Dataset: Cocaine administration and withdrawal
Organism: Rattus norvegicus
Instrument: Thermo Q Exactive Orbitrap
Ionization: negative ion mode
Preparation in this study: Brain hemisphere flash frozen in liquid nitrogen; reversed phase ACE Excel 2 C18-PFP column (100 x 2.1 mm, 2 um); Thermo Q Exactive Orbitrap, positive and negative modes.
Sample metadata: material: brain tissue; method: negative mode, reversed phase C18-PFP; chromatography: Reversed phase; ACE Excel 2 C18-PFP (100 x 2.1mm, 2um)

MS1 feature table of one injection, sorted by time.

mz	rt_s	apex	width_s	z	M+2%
554.1	337	1.6e4	3	-	-
907.4	337	1.6e4	3	-	-
385.4	337	1.4e4	2	-	-
605.6	337	1.4e4	5	-	-
213.2	337	1.4e4	4	-	-
513.3	337	9.6e3	3	-	-
338.4	337	9.5e3	3	-	-
665.2	337	9.1e3	3	-	-
743.7	337	7.2e3	4	-	-
264.3	337	6.5e3	3	-	-
968.7	337	6.2e3	6	-	-
980.0	337	5.8e3	3	-	-
613.2	337	5.8e3	12	-	-
165.1	337	5.8e3	3	-	-
624.4	337	5.3e3	3	-	-
747.5	337	5.2e3	4	-	-
592.1	337	2.4e4	3	-	-
577.8	337	2.0e4	4	-	-
184.1	337	1.9e4	3	-	-
373.3	337	1.9e4	2	-	-
562.8	337	1.7e4	2	-	-
841.5	337	1.6e4	3	-	-
579.2	337	1.5e4	5	-	-
649.0	337	1.2e4	3	-	-
892.0	337	1.1e4	5	-	-
798.8	337	8.7e3	5	-	-
776.8	337	7.7e3	4	-	-
899.4	337	6.6e3	2	1	-
606.2	337	6.5e3	3	-	-
580.7	337	5.6e3	2	-	-
951.4	338	1.6e4	2	-	-
839.9	338	1.5e4	5	-	-
837.9	338	1.5e4	2	-	-
643.5	338	8.4e3	7	-	-
772.5	338	6.3e3	2	-	-
250.3	338	6.2e3	4	-	-
265.2	338	5.2e3	6	-	-
634.1	338	2.3e4	5	-	-
628.4	338	2.3e4	13	-	-
916.4	338	1.5e4	5	-	-
632.1	338	1.5e4	5	-	-
992.9	338	1.4e4	5	1	-
901.7	338	1.2e4	4	-	-
654.5	338	1.1e4	4	-	-
672.9	338	1.1e4	3	-	-
324.3	338	1.1e4	5	-	-
828.4	338	1.0e4	2	-	-
650.7	338	9.5e3	9	-	-
424.4	338	9.0e3	6	-	-
519.5	338	9.0e3	2	-	-
617.5	338	8.5e3	2	-	-
378.2	338	7.3e3	2	-	-
975.8	338	7.1e3	6	-	-
315.2	338	6.2e3	2	-	-
680.4	338	5.8e3	4	-	-
359.4	338	3.4e4	3	1	-
534.5	338	2.7e4	4	-	-
791.9	338	2.4e4	4	-	-
878.6	338	1.2e4	2	-	-
689.6	338	1.1e4	2	1	-
395.2	338	1.1e4	4	-	-
683.3	338	9.9e3	3	-	-
829.3	338	8.9e3	4	-	-
169.1	338	8.1e3	4	-	-
377.2	338	6.5e3	3	-	-
784.4	339	3.1e4	7	1	-
257.3	339	2.6e4	3	-	-
818.5	339	2.5e4	9	-	-
392.3	339	2.5e4	2	-	-
473.3	339	2.0e4	2	1	-
887.3	339	1.4e4	2	-	-
348.4	339	1.4e4	6	-	-
355.1	339	1.1e4	2	-	-
746.5	339	1.1e4	3	-	-
502.4	339	1.1e4	4	-	-
716.8	339	9.6e3	2	-	-
443.2	339	9.2e3	2	-	-
958.7	339	9.1e3	4	-	-
838.8	339	8.4e3	5	-	-
369.7	339	8.4e3	3	-	-
843.5	339	8.0e3	7	-	-
465.4	339	7.4e3	2	-	-
394.4	339	7.0e3	3	-	-
736.4	339	6.6e3	4	-	-
893.6	339	6.2e3	5	-	-
449.5	339	6.0e3	4	-	-
287.4	339	5.8e3	3	-	-
586.5	339	5.2e3	4	-	-
219.2	339	2.8e4	3	-	-
805.1	339	2.6e4	9	1	-
905.3	339	1.9e4	1	-	-
628.3	339	1.8e4	6	-	-
393.3	339	1.4e4	5	-	-
858.4	339	1.4e4	3	-	-
798.2	339	1.4e4	6	1	-
289.2	339	1.2e4	3	-	-
745.3	339	1.0e4	7	-	-
942.6	339	1.0e4	2	-	-
352.6	339	1.0e4	3	-	-
959.5	339	9.4e3	4	-	-
271.3	339	7.5e3	4	-	-
639.1	339	6.1e3	5	-	-
966.7	339	6.0e3	3	-	-
416.2	339	5.9e3	4	-	-
805.3	340	1.8e4	2	-	-
637.6	340	1.3e4	6	-	-
927.7	340	1.3e4	3	-	-
993.3	340	9.7e3	4	-	-
842.2	340	8.8e3	3	-	-
672.2	340	7.4e3	3	-	-
757.8	340	6.3e3	6	-	-
641.7	340	6.1e3	3	-	-
869.1	340	3.7e4	5	-	-
952.9	340	2.2e4	7	-	-
659.3	340	1.9e4	6	-	-
370.6	340	1.2e4	3	-	-
792.9	340	1.1e4	5	-	-
535.6	340	1.0e4	4	-	-
620.5	340	1.0e4	3	-	-
807.6	340	9.9e3	6	-	-
585.3	340	6.1e3	5	-	-
606.7	340	6.1e3	4	-	-
729.7	340	5.9e3	3	-	-
316.4	340	5.5e3	3	-	-
904.8	340	1.5e4	4	-	-
618.5	340	1.5e4	4	-	-
928.4	340	1.4e4	4	-	-
781.5	340	7.6e3	4	-	-
138.0	340	7.4e3	3	-	-
379.6	340	6.2e3	3	-	-
539.6	341	1.8e4	12	-	-
836.7	341	1.5e4	6	-	-
407.4	341	7.7e3	7	-	-
433.4	341	7.4e3	4	-	-
941.7	341	6.4e3	3	-	-
786.4	341	5.6e3	6	-	-
617.2	341	5.6e3	3	-	-
410.6	341	1.6e4	3	-	-
397.0	341	1.4e4	4	1	-
855.1	341	1.1e4	6	-	-
647.7	341	1.0e4	3	-	-
595.1	341	9.8e3	4	-	-
881.0	341	6.2e3	3	-	-
903.6	342	1.5e4	5	-	-
944.8	342	1.3e4	9	-	-
950.6	342	7.9e3	5	-	-
734.7	342	7.7e3	2	-	-
642.3	342	7.0e3	8	-	-
610.4	342	6.1e3	12	-	-
704.7	342	6.0e3	3	-	-
907.9	342	6.0e3	3	-	-
336.4	342	2.4e4	3	1	-
791.8	342	2.2e4	7	-	-
157.1	342	1.0e4	11	-	-
293.2	342	8.9e3	14	-	-
940.4	342	8.5e3	2	-	-
745.7	342	6.1e3	4	-	-
787.3	342	5.9e3	2	-	-
909.1	342	5.7e3	6	-	-
335.4	343	1.2e4	3	-	-
841.2	343	8.9e3	4	-	-
706.7	343	8.3e3	3	-	-
965.8	343	7.8e3	3	-	-
411.4	343	6.4e3	4	-	-
387.3	343	6.3e3	7	-	-
494.7	343	6.0e3	3	-	-
923.7	343	5.8e3	3	-	-
522.9	343	5.7e3	7	-	-
561.7	343	2.9e4	4	-	-
797.7	343	2.6e4	8	-	-
700.5	343	2.5e4	13	-	-
685.7	343	2.4e4	3	-	-
562.6	343	2.1e4	3	1	-
552.7	343	1.4e4	6	-	-
395.3	343	1.2e4	3	-	-
616.7	343	1.2e4	3	-	-
406.7	343	1.1e4	5	-	-
775.0	343	1.0e4	2	-	-
306.3	343	9.6e3	6	-	-
979.4	343	9.5e3	4	1	-
527.4	343	8.0e3	3	-	-
824.7	343	7.0e3	6	-	-
925.9	343	5.6e3	3	-	-
355.1	343	1.5e4	3	-	-
251.3	343	1.3e4	6	-	-
632.3	343	1.2e4	3	-	-
704.3	343	8.3e3	2	-	-
508.5	343	8.3e3	2	-	-
651.9	343	7.2e3	5	-	-
584.8	343	6.6e3	5	-	-
674.3	343	6.0e3	2	-	-
414.8	343	5.4e3	2	-	-
818.3	344	2.2e4	6	-	-
696.4	344	1.7e4	3	1	-
225.2	344	1.1e4	3	-	-
864.2	344	9.6e3	3	-	-
680.6	344	9.2e3	3	-	-
638.5	344	9.1e3	3	-	-
583.8	344	8.3e3	2	-	-
981.7	344	6.8e3	3	-	-
608.1	344	6.7e3	3	-	-
931.6	344	1.7e4	3	-	-
778.0	344	1.6e4	3	-	-
829.8	344	1.6e4	5	-	-
857.9	344	1.5e4	4	-	-
959.4	344	1.2e4	2	-	-
519.5	344	9.9e3	3	-	-
920.4	344	9.6e3	4	-	-
684.7	344	9.1e3	5	-	-
725.6	344	7.6e3	4	-	-
711.0	344	7.6e3	3	-	-
691.1	344	6.4e3	2	-	-
545.4	344	5.4e3	7	-	-
496.3	345	1.9e4	2	1	-
805.5	345	1.0e4	2	-	-
410.5	345	8.4e3	8	-	-
955.1	345	8.3e3	4	-	-
733.7	345	8.0e3	2	-	-
789.6	345	2.6e4	19	1	-
952.2	345	1.9e4	6	-	-
942.8	345	9.5e3	3	-	-
493.5	345	9.3e3	7	-	-
476.5	345	7.7e3	7	-	-
665.3	345	7.6e3	3	-	-
602.1	345	6.4e3	3	-	-
489.3	345	5.8e3	3	-	-
418.6	346	3.4e4	3	1	-
593.4	346	2.0e4	3	-	-
392.2	346	9.2e3	5	-	-
415.5	346	7.4e3	5	-	-
779.2	346	6.6e3	3	-	-
917.3	346	6.4e3	5	-	-
491.4	346	5.5e3	5	-	-
550.6	346	3.1e4	11	-	-
656.3	346	2.6e4	5	-	-
609.3	346	1.3e4	5	-	-
882.5	346	1.2e4	6	-	-
663.7	346	1.1e4	6	-	-
239.3	346	9.0e3	4	-	-
918.7	346	8.3e3	2	-	-
578.5	346	7.7e3	5	-	-
152.2	346	7.1e3	2	-	-
597.3	346	6.3e3	2	-	-
397.5	346	5.8e3	3	-	-
421.5	346	1.6e4	7	-	-
373.4	346	1.1e4	8	-	-
314.5	346	1.0e4	4	-	-
621.0	346	8.3e3	3	-	-
678.4	346	7.6e3	4	1	-
625.4	346	7.5e3	4	-	-
785.3	346	7.0e3	3	-	-
926.8	346	6.0e3	3	-	-
797.3	347	1.9e4	6	-	-
953.4	347	1.6e4	11	-	-
703.5	347	1.5e4	2	-	-
417.4	347	1.4e4	5	-	-
370.6	347	1.2e4	2	-	-
702.5	347	1.1e4	2	-	-
932.9	347	9.5e3	2	-	-
896.3	347	9.0e3	3	-	-
502.4	347	7.8e3	3	-	-
736.5	347	6.5e3	3	-	-
567.3	347	6.3e3	3	-	-
584.4	347	5.2e3	3	-	-
875.7	347	2.3e4	19	-	-
684.2	347	1.2e4	5	-	-
501.4	347	1.0e4	9	-	-
725.9	347	7.7e3	2	-	-
707.7	347	6.6e3	2	-	-
877.7	348	2.0e4	9	-	-
631.0	348	2.0e4	7	-	-
605.6	348	7.8e3	2	-	-
328.4	348	7.0e3	5	-	-
425.5	348	6.5e3	8	-	-
612.3	348	6.2e3	2	-	-
928.8	348	3.2e4	2	-	-
883.1	348	2.2e4	3	-	-
788.9	348	1.6e4	3	-	-
702.7	348	1.2e4	5	-	-
857.3	348	1.1e4	2	-	-
905.8	348	9.6e3	6	-	-
946.2	348	6.7e3	3	1	-
968.2	348	5.9e3	3	-	-
704.2	348	5.7e3	3	-	-
354.1	348	5.5e3	5	-	-
505.6	348	5.3e3	5	-	-
227.2	348	1.7e4	3	-	-
823.5	348	1.5e4	5	-	-
113.0	348	1.3e4	10	-	-
372.8	348	9.7e3	3	-	-
649.6	348	9.3e3	7	-	-
379.2	348	7.6e3	4	-	-
710.6	348	6.3e3	4	-	-
525.5	348	5.7e3	3	-	-
560.6	349	3.6e4	10	-	-
868.1	349	3.5e4	10	-	-
382.9	349	3.2e4	2	1	-
883.7	349	3.0e4	3	-	-
273.3	349	2.3e4	2	1	-
606.6	349	1.7e4	3	-	-
443.4	349	1.3e4	3	-	-
647.7	349	1.2e4	3	-	-
683.7	349	1.1e4	3	-	-
523.4	349	9.2e3	7	-	-
757.7	349	5.9e3	4	-	-
914.9	349	5.6e3	3	-	-
608.4	349	5.3e3	6	-	-
943.8	349	2.8e4	12	-	-
673.6	349	2.1e4	6	-	-
635.9	349	1.9e4	8	-	-
448.4	349	1.1e4	5	-	-
721.4	349	1.0e4	3	-	-
371.2	349	9.4e3	4	-	-
441.4	349	8.2e3	7	-	-
307.3	349	7.9e3	3	-	-
967.1	349	7.0e3	3	-	-
739.4	349	6.9e3	4	-	-
437.5	349	6.7e3	4	-	-
577.5	349	6.6e3	3	-	-
894.0	349	5.9e3	4	-	-
495.5	349	5.3e3	6	-	-
138.0	349	5.2e3	3	-	-
786.5	350	2.4e4	7	-	-
857.9	350	1.9e4	2	-	-
684.6	350	1.5e4	2	-	-
891.3	350	1.4e4	3	-	-
762.6	350	1.1e4	2	1	-
795.3	350	1.1e4	2	-	-
570.1	350	9.4e3	3	-	-
709.3	350	9.3e3	4	-	-
901.4	350	8.6e3	6	-	-
865.9	350	7.7e3	5	-	-
958.8	350	6.4e3	5	-	-
441.1	350	6.2e3	3	-	-
718.6	350	2.9e4	19	1	-
396.3	350	2.7e4	3	-	-
674.7	350	1.6e4	7	-	-
354.6	350	1.2e4	5	-	-
902.7	350	1.1e4	5	-	-
804.9	350	9.3e3	3	-	-
829.4	350	9.0e3	4	-	-
648.7	350	7.9e3	11	-	-
706.6	350	7.7e3	3	-	-
733.7	350	7.7e3	4	-	-
709.6	350	6.6e3	4	-	-
543.4	350	5.6e3	3	-	-
692.5	350	5.2e3	7	-	-
637.6	351	1.5e4	2	-	-
341.3	351	1.4e4	3	-	-
507.5	351	9.9e3	7	-	-
355.6	351	8.0e3	2	-	-
601.1	351	6.7e3	2	-	-
553.4	351	6.0e3	5	-	-
356.6	351	3.7e4	2	-	-
402.0	351	1.3e4	3	-	-
897.4	351	8.9e3	4	-	-
651.6	351	8.0e3	9	-	-
906.9	351	7.6e3	3	1	-
452.5	351	7.4e3	2	-	-
449.7	351	6.4e3	3	-	-
467.4	351	5.7e3	4	-	-
635.0	351	3.6e4	9	-	-
357.0	351	3.1e4	5	-	-
943.2	351	1.4e4	4	-	-
904.9	351	1.4e4	3	-	-
787.5	351	1.3e4	7	1	-
819.6	351	1.1e4	3	-	-
892.8	351	1.0e4	5	1	-
423.5	351	9.9e3	4	-	-
783.9	351	9.8e3	7	-	-
945.4	351	9.7e3	3	-	-
793.6	351	9.6e3	2	-	-
784.6	351	8.6e3	5	-	-
747.5	351	7.4e3	8	-	-
372.4	351	7.0e3	2	-	-
954.4	351	6.9e3	4	1	-
760.6	352	3.3e4	38	-	-
401.3	352	1.5e4	7	-	-
474.2	352	1.1e4	2	-	-
913.9	352	1.1e4	4	-	-
524.4	352	8.5e3	5	-	-
836.6	352	7.7e3	2	-	-
725.6	352	7.0e3	5	-	-
567.5	352	5.5e3	3	-	-
902.3	352	5.5e3	4	-	-
761.6	352	3.0e4	3	-	-
720.9	352	1.2e4	4	-	-
727.5	352	1.2e4	8	-	-
965.8	352	9.1e3	2	-	-
606.1	352	8.1e3	2	-	-
249.3	352	7.7e3	2	-	-
922.1	352	7.0e3	2	-	-
477.4	352	6.2e3	4	-	-
549.6	352	6.2e3	3	-	-
564.7	352	6.1e3	4	-	-
933.4	352	5.8e3	3	-	-
822.4	353	2.6e4	23	-	-
460.5	353	1.9e4	3	1	-
715.6	353	1.2e4	3	-	-
667.1	353	1.0e4	5	-	-
